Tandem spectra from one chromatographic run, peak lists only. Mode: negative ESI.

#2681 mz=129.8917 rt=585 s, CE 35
<peaks>
129.8918=100.0%
123.0006=0.6%
113.0914=0.6%
90.9224=0.6%
89.0132=1.5%
65.0132=2.4%
</peaks>

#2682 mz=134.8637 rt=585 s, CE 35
<peaks>
134.8642=100.0%
99.9245=4.7%
</peaks>

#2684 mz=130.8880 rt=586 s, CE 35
<peaks>
131.0352=1.0%
130.8881=100.0%
</peaks>

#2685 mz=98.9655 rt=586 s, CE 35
<peaks>
76.1097=92.9%
63.0888=84.7%
61.0677=91.0%
58.9870=100.0%
</peaks>

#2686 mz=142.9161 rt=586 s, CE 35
<peaks>
133.1359=16.7%
99.0439=21.4%
80.9156=100.0%
76.9901=25.2%
53.0637=15.7%
</peaks>

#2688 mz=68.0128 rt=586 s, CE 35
<peaks>
68.0129=100.0%
65.9973=1.9%
50.0024=37.9%
</peaks>

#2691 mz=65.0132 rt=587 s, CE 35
<peaks>
65.0133=100.0%
54.0512=0.5%
</peaks>

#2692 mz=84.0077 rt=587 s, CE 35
<peaks>
76.5756=82.7%
75.7767=83.4%
72.5201=86.9%
63.7648=90.9%
57.3175=100.0%
51.0567=88.7%
50.8412=89.0%
</peaks>

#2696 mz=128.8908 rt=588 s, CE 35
<peaks>
128.8910=100.0%
</peaks>

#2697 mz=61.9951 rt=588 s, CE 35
<peaks>
61.9951=20.2%
61.9871=100.0%
</peaks>

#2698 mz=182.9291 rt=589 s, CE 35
<peaks>
182.9292=45.8%
80.9155=3.1%
78.9176=3.7%
61.9871=100.0%
</peaks>

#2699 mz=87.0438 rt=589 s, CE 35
<peaks>
87.0438=100.0%
85.1264=5.6%
81.6977=5.8%
79.3018=5.5%
79.1878=5.5%
72.4921=9.0%
70.5244=6.1%
69.4715=6.0%
67.9640=5.6%
62.7740=5.7%
61.4427=5.5%
57.5092=7.2%
54.7018=5.8%
54.5262=5.9%
</peaks>

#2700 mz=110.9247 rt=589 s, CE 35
<peaks>
110.9248=100.0%
68.0128=1.2%
67.0289=0.7%
58.0285=1.2%
</peaks>

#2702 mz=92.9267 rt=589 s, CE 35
<peaks>
92.9267=100.0%
74.9893=2.0%
73.0103=4.1%
65.0132=4.8%
53.9983=1.4%
</peaks>

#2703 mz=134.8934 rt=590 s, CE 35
<peaks>
134.8935=100.0%
99.9245=2.6%
</peaks>

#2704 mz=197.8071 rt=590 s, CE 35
<peaks>
197.8073=70.4%
171.0668=2.4%
162.8381=100.0%
160.8411=37.9%
112.9218=1.6%
61.9871=2.7%
</peaks>

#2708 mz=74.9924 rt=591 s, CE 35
<peaks>
74.9925=100.0%
59.9660=0.8%
</peaks>

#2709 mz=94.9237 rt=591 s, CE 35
<peaks>
94.9238=4.5%
76.9688=100.0%
</peaks>

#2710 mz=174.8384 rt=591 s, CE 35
<peaks>
174.8383=100.0%
134.0347=0.7%
114.9190=0.5%
80.9156=49.7%
78.9176=40.9%
</peaks>

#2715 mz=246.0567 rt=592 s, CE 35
<peaks>
246.0569=13.0%
218.1922=10.0%
196.0642=100.0%
190.0120=3.2%
188.8797=3.0%
187.8826=3.6%
166.0534=75.1%
152.0375=2.3%
130.8880=5.6%
129.8920=3.5%
128.8910=4.0%
106.0841=1.9%
85.9147=2.1%
79.9561=7.5%
78.9176=2.0%
67.9697=1.7%
64.0290=2.2%
</peaks>

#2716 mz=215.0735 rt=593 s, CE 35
<peaks>
215.0734=100.0%
211.1691=0.8%
189.8798=4.9%
188.8790=53.7%
172.0028=1.1%
171.0194=2.1%
170.9125=1.0%
166.0338=0.9%
159.0106=2.5%
157.9072=2.4%
156.8726=1.4%
155.9102=2.0%
149.1154=12.1%
147.0998=7.7%
144.0079=6.1%
144.0000=4.2%
142.9962=2.8%
139.0419=2.1%
138.0385=3.1%
136.8618=1.6%
134.8642=4.3%
130.8879=1.1%
126.1235=0.7%
112.9216=1.8%
110.9246=2.1%
94.0365=0.9%
93.0525=3.1%
92.9587=0.7%
92.0492=2.8%
80.9157=5.8%
78.9177=4.9%
66.9648=21.3%
65.9570=10.4%
61.9870=2.1%
51.9733=0.7%
</peaks>

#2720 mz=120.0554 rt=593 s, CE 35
<peaks>
120.0555=100.0%
79.0289=4.9%
73.1047=2.3%
65.0134=3.5%
61.9871=14.6%
60.0718=2.6%
</peaks>

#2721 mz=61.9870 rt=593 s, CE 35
<peaks>
61.9951=18.3%
61.9871=100.0%
</peaks>

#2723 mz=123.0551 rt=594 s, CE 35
<peaks>
123.0553=99.9%
100.9492=20.1%
95.0127=26.5%
82.0286=24.4%
81.0446=100.0%
58.0286=28.4%
51.8988=19.9%
</peaks>

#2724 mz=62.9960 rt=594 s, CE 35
<peaks>
62.9961=100.0%
</peaks>

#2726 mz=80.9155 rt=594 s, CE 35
<peaks>
81.0445=0.8%
80.9639=0.9%
80.9155=100.0%
</peaks>

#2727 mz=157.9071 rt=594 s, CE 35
<peaks>
157.9072=71.2%
92.0493=1.5%
61.9871=100.0%
</peaks>

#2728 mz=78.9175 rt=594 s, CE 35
<peaks>
78.9176=100.0%
</peaks>

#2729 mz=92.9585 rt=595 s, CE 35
<peaks>
92.9586=100.0%
73.0102=17.4%
72.9525=5.1%
68.0673=4.6%
65.0132=15.8%
</peaks>

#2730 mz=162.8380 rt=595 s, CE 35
<peaks>
162.8381=100.0%
136.0504=1.1%
121.0508=3.6%
82.0397=0.9%
80.9155=3.1%
</peaks>

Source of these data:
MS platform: Q Exactive
Sample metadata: run type: blank; method: HILIC negative mode DDA
Title: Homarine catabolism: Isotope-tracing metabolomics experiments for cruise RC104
